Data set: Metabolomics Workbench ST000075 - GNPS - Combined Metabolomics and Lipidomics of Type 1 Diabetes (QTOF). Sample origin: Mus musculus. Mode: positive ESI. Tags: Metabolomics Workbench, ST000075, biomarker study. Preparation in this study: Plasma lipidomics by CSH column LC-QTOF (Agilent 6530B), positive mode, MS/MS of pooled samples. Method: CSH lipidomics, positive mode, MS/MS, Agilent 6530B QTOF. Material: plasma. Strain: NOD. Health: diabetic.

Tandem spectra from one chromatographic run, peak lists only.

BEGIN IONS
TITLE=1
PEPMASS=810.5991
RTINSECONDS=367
86.0931 10
146.9813 6
184.0737 34
526.3203 2
605.5412 5
627.5246 11
751.5169 25
752.5405 1
753.4648 2
754.6774 3
810.5929 100
END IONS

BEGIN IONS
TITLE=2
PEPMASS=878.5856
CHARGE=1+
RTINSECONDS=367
86.0942 23
109.9007 4
120.0108 7
124.1167 5
146.9814 17
217.0146 9
226.9508 14
295.2618 7
462.0846 8
496.6800 7
540.5695 5
548.4910 5
548.7938 7
607.5206 15
625.6355 15
657.6566 4
664.5689 4
668.9300 4
706.0555 5
713.4069 12
729.5369 6
751.5420 10
752.5624 8
763.0647 6
803.8014 4
809.8226 16
810.5944 100
810.7851 7
811.5775 26
812.6854 16
815.4877 4
818.5397 5
818.6006 7
825.6565 6
863.2200 8
878.5859 11
END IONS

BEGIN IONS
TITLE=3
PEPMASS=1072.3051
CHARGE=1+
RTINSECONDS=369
207.0370 4
223.0649 10
281.0522 51
282.0406 11
297.0839 24
341.0204 20
341.0949 4
355.0681 100
356.0764 16
371.1001 83
429.0822 82
445.1175 28
503.1028 10
519.1348 8
717.4503 7
837.4833 7
840.6122 5
END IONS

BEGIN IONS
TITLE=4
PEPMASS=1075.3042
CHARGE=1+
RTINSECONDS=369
73.0450 9
147.0652 28
183.9099 8
207.8873 7
222.0881 8
224.0648 51
266.9980 10
281.0529 100
283.0437 16
298.0949 11
299.0831 21
341.0151 55
341.0861 5
342.0314 5
343.0076 20
355.0793 27
355.7095 4
356.0785 54
357.0763 15
358.0606 42
371.1013 43
372.1024 46
372.8316 6
373.0950 20
416.0309 5
417.0457 13
429.0869 69
430.0900 41
445.1082 7
446.1037 11
454.8306 14
504.1064 19
511.2368 8
517.0114 5
629.9962 6
637.5154 8
END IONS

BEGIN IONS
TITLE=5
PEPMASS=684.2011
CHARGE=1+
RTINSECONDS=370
77.9091 10
94.8744 6
148.0628 28
148.0863 14
151.9460 6
161.1370 6
221.0819 70
247.1447 6
266.9976 17
281.0558 100
281.1363 8
281.1846 6
283.2013 6
340.9965 30
343.8499 6
355.0617 54
374.6871 11
376.8473 6
400.9494 19
429.0829 98
433.2874 6
447.9917 15
448.0936 6
489.0720 13
503.7576 6
515.0200 6
528.5505 6
574.0453 6
590.5391 6
616.7579 6
676.9931 10
END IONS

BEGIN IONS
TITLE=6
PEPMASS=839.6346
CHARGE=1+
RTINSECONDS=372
184.0757 100
184.1617 5
225.1045 7
253.7137 4
268.2734 8
297.3612 6
332.6970 4
398.0561 5
427.2339 5
443.6543 6
468.9030 9
532.3870 4
540.4888 8
552.6331 20
566.6376 5
570.6754 8
613.4971 9
617.6558 4
727.5026 6
782.7700 6
839.6321 50
END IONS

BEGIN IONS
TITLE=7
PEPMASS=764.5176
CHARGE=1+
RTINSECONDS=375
94.1096 15
143.9918 7
155.8080 5
157.0940 5
205.2475 13
272.9030 4
294.9348 5
314.7676 5
349.8634 11
413.8885 5
429.2414 28
429.3230 5
457.8740 4
471.7206 4
484.6811 5
491.1010 4
500.8733 5
519.4556 9
522.5594 5
527.4158 4
556.6329 4
579.5355 23
612.6151 4
614.4968 4
651.4996 5
686.1536 6
712.9053 4
714.4091 5
722.0598 5
764.5150 100
END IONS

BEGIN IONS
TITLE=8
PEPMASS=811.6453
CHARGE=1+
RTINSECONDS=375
77.0900 9
86.1001 92
140.0680 21
143.1418 8
148.1886 9
184.0683 100
184.1158 9
185.0731 59
186.1291 24
200.9585 8
217.0825 17
235.7831 8
352.6613 11
355.0706 62
389.2109 14
400.2024 9
403.0725 44
428.9497 13
463.9800 30
482.3697 8
487.3657 10
536.2377 9
573.5778 11
598.3400 8
611.7892 13
628.5361 43
631.1500 8
644.5396 8
649.6373 23
706.0205 12
712.0774 8
751.5235 11
752.6288 12
789.7122 8
793.6710 25
809.8878 19
END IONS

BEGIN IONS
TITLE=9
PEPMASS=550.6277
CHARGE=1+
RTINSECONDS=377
58.0765 8
68.0967 3
90.9764 20
188.1227 3
191.0947 5
197.8191 2
220.1654 4
260.8406 13
278.0036 2
293.2161 2
313.3121 18
321.8594 3
399.4101 2
404.2577 5
404.3843 3
412.7952 5
448.1309 2
450.5510 2
490.7957 2
491.9130 2
498.7042 3
524.0707 2
550.6244 100
END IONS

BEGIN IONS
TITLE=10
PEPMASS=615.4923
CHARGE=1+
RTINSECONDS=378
45.0374 100
45.0595 13
60.9567 7
62.0468 8
71.0845 77
89.0641 28
94.0148 11
103.0789 7
158.9714 13
177.1092 33
177.1400 7
226.9846 12
294.1485 16
317.6705 13
352.8052 14
382.8588 8
419.0457 7
436.8094 19
469.3510 7
478.0015 18
481.4983 9
493.2413 9
510.0421 14
511.3099 15
527.3229 10
556.2191 13
559.2898 11
END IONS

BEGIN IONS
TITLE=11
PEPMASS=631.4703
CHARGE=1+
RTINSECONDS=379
89.0609 100
140.1202 12
143.1142 17
194.1040 10
202.9742 9
221.0271 10
294.2988 17
299.2191 9
309.9527 13
312.8415 30
312.9178 15
397.7470 9
397.9221 11
403.2520 11
490.7571 9
528.8016 13
597.4549 12
611.8331 10
614.7199 34
614.8192 14
END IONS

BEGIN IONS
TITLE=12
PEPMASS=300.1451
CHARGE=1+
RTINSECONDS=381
46.0718 4
59.0326 40
86.9247 4
93.0556 84
93.1095 8
106.0613 100
136.0302 5
138.0351 26
146.0359 6
195.9735 5
196.9593 21
220.0631 16
231.7959 4
236.0873 34
247.0794 5
249.8253 4
270.1580 17
282.1408 6
293.7574 4
END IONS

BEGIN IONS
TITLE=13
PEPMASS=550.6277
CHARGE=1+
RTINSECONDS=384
68.0015 2
92.1141 2
101.9502 2
128.1483 3
133.0846 27
147.0509 3
195.1478 9
195.2121 2
221.0527 3
221.1400 16
223.1710 9
291.7277 3
307.9206 3
311.0562 4
322.2584 3
332.7205 3
368.3738 2
371.4450 2
408.1647 3
427.2697 5
427.3293 3
488.9014 2
490.8847 2
496.9771 3
497.9004 9
497.9724 2
504.0316 4
507.8628 2
510.5622 2
533.2760 4
550.6340 100
END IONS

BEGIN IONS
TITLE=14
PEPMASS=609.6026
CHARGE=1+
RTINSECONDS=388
44.0611 7
45.0440 100
135.9633 6
138.0070 6
217.9486 6
226.9650 17
278.0728 9
279.2747 26
281.2977 9
282.2790 86
285.8078 10
299.3036 37
307.9235 5
308.7310 10
309.3262 95
309.3752 24
310.3128 87
327.2374 8
327.3621 11
330.7293 5
350.4319 9
382.0055 17
388.8268 24
398.9852 7
406.4200 6
419.0924 11
491.2153 7
498.3062 5
499.2317 9
535.4664 7
558.1514 6
565.5503 53
568.2820 5
596.2059 7
END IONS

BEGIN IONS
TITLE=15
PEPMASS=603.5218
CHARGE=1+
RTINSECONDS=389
54.0558 3
64.9764 4
100.0648 5
132.0930 5
154.0568 9
164.1162 4
177.9912 3
190.8857 9
226.8291 4
236.7786 3
281.7437 3
302.7244 3
322.3303 3
336.8879 4
346.2615 4
368.1560 3
394.2607 4
417.5071 3
421.8021 4
513.4864 3
515.2310 13
588.3917 3
603.5157 100
END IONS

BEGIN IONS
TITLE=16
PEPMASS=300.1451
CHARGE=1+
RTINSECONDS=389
51.0278 17
87.0623 15
92.0564 49
93.0583 76
105.0713 10
106.0627 100
106.1105 9
108.9824 13
168.0600 39
199.0980 30
202.1076 9
270.0852 33
282.2483 32
291.0021 7
295.3641 5
296.3422 5
END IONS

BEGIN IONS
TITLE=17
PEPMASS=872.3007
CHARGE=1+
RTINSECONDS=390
135.0630 84
135.1740 6
197.0768 40
198.7898 10
209.0764 44
269.0571 12
271.0961 31
271.1461 9
281.0442 38
282.0489 15
283.1024 36
283.1720 6
284.0860 7
327.0397 10
343.0613 36
345.1109 100
345.2133 6
345.2579 5
345.6689 13
357.1167 20
379.4616 5
412.6516 8
415.0387 17
419.1430 25
419.2064 10
422.9366 8
429.9102 5
476.3922 23
529.2123 9
562.7212 5
583.3031 5
632.5799 5
667.7867 5
731.9767 6
816.2073 5
869.4440 9
END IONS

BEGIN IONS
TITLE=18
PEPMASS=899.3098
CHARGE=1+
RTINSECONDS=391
45.0454 100
69.0721 6
154.8627 13
344.9169 6
351.3144 5
373.8431 4
437.3380 4
499.4744 4
504.6741 5
510.3937 4
560.0258 6
583.4020 7
615.9611 5
641.7142 10
653.6215 15
699.7631 17
739.8612 14
739.9504 8
741.7956 4
744.5657 5
853.2205 6
857.4303 9
861.3549 5
869.2007 8
END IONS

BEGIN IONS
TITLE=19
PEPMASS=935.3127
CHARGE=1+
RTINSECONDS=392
41.9646 9
135.0754 18
197.0805 66
198.0750 29
225.8265 9
240.3026 8
250.8074 15
271.0957 21
272.1008 21
282.0388 15
343.0619 13
345.1189 100
389.0938 12
390.9142 10
404.6624 12
405.1007 11
415.2213 9
420.1283 10
471.9943 14
474.8547 8
475.9821 12
498.8585 15
515.1832 24
531.9764 17
540.5558 11
552.2099 9
555.1603 19
574.1009 20
576.8010 9
647.5478 16
756.6993 9
808.0245 48
808.0887 11
808.1922 9
838.4963 9
893.6642 9
END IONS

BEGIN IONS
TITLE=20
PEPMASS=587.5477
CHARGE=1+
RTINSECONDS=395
53.0416 2
71.8831 2
97.9938 1
202.8598 1
219.0949 11
236.1531 1
248.7277 1
252.8647 6
274.0405 2
360.9397 1
372.9715 1
405.4479 1
411.1001 2
430.9465 2
439.2376 1
466.7933 2
496.2684 2
502.7141 1
526.2194 3
554.2981 2
579.6051 1
587.5439 100
END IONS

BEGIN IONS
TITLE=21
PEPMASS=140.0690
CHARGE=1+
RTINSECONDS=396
58.0329 90
59.0696 89
60.9389 90
92.0038 100
96.9953 87
END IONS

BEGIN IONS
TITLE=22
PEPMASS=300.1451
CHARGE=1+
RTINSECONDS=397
92.9821 16
93.0597 14
106.0665 100
106.1182 5
124.0195 5
290.7522 4
300.1413 66
END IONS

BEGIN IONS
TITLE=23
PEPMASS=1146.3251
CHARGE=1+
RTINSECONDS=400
73.0501 17
74.0527 11
151.1330 4
221.0889 9
281.0478 45
297.0797 12
341.0078 19
342.0057 4
355.0681 100
355.2416 4
356.0634 13
371.0997 60
372.0929 6
429.0857 83
429.4116 5
445.1239 54
741.1623 12
873.2144 6
972.1932 4
1010.6616 11
END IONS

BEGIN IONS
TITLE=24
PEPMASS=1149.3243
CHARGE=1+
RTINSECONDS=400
49.0243 12
73.0526 6
147.0668 25
223.0558 15
224.0694 11
270.9920 9
281.0494 29
297.0797 50
327.9652 10
342.0225 13
343.0067 22
355.0652 100
356.0678 51
356.8940 7
357.0625 53
358.0707 32
358.1827 10
371.1006 88
372.0974 51
373.0987 16
374.1027 6
401.0063 8
429.0912 56
430.0916 22
431.0241 5
431.0861 39
432.0907 24
445.1054 10
446.1248 24
448.1261 9
503.1032 15
504.1104 15
606.8707 5
716.3110 7
811.2797 5
1149.3124 8
END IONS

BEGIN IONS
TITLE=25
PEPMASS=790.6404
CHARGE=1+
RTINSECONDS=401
45.0316 13
104.1090 14
133.0829 6
184.0717 100
185.0735 53
348.2426 5
503.2708 6
771.6427 4
790.6364 17
END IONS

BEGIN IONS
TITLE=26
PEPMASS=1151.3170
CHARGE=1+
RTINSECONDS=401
45.0255 27
88.9987 16
125.8827 11
170.9884 8
209.0255 64
249.8978 17
281.0595 44
283.0523 13
299.0768 46
302.9844 43
342.0203 25
351.9606 10
357.0655 100
358.0483 31
358.1916 12
373.1019 59
396.4400 39
409.6766 25
417.0337 28
429.0676 52
431.0910 88
447.2909 17
448.1170 17
487.7973 9
500.4518 15
508.7991 24
625.0875 26
667.0148 11
748.4590 18
749.1820 9
907.2616 11
977.0533 8
1004.7167 10
1013.3593 12
1058.9978 26
1105.6884 8
END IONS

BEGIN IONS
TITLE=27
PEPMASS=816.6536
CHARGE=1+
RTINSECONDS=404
45.0314 11
124.9969 10
184.0726 100
438.7955 7
END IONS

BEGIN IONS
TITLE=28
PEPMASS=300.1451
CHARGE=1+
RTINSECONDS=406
45.0357 12
45.0560 6
73.0621 5
78.0350 13
92.9692 7
93.0545 41
106.0660 100
106.1457 4
118.9982 26
150.0321 26
180.0552 5
184.0232 20
236.8076 4
252.1727 9
276.1747 7
280.6970 8
300.1472 85
END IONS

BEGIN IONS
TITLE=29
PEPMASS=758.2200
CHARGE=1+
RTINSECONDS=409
73.0451 4
100.8632 6
147.0607 12
184.0742 50
207.0205 8
220.0376 8
221.0802 33
221.1466 4
266.9894 22
281.0513 100
295.1073 11
296.1054 18
326.9645 11
328.2066 5
337.2704 9
341.0135 70
355.0616 75
408.0152 6
415.0319 26
429.0943 49
429.2428 5
430.0331 7
475.0168 10
503.1003 47
504.1155 14
519.1351 31
549.0255 12
549.6483 5
617.5959 11
END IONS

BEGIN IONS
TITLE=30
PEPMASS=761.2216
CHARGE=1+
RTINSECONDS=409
73.0455 43
101.0611 78
150.0563 20
168.8991 11
184.0791 43
201.9690 18
207.0475 21
207.0867 11
209.0264 40
281.0504 100
283.0585 21
284.0428 40
297.0939 18
302.0337 8
327.9550 12
343.0068 49
355.0724 20
356.0793 34
409.2618 11
415.0276 28
416.0421 17
416.1816 9
418.0395 12
419.8734 10
432.0679 12
437.0395 10
440.7389 30
503.0867 37
504.1111 20
505.1010 60
506.1048 65
506.1709 8
662.4795 10
677.3149 7
709.5193 10
720.1156 11
END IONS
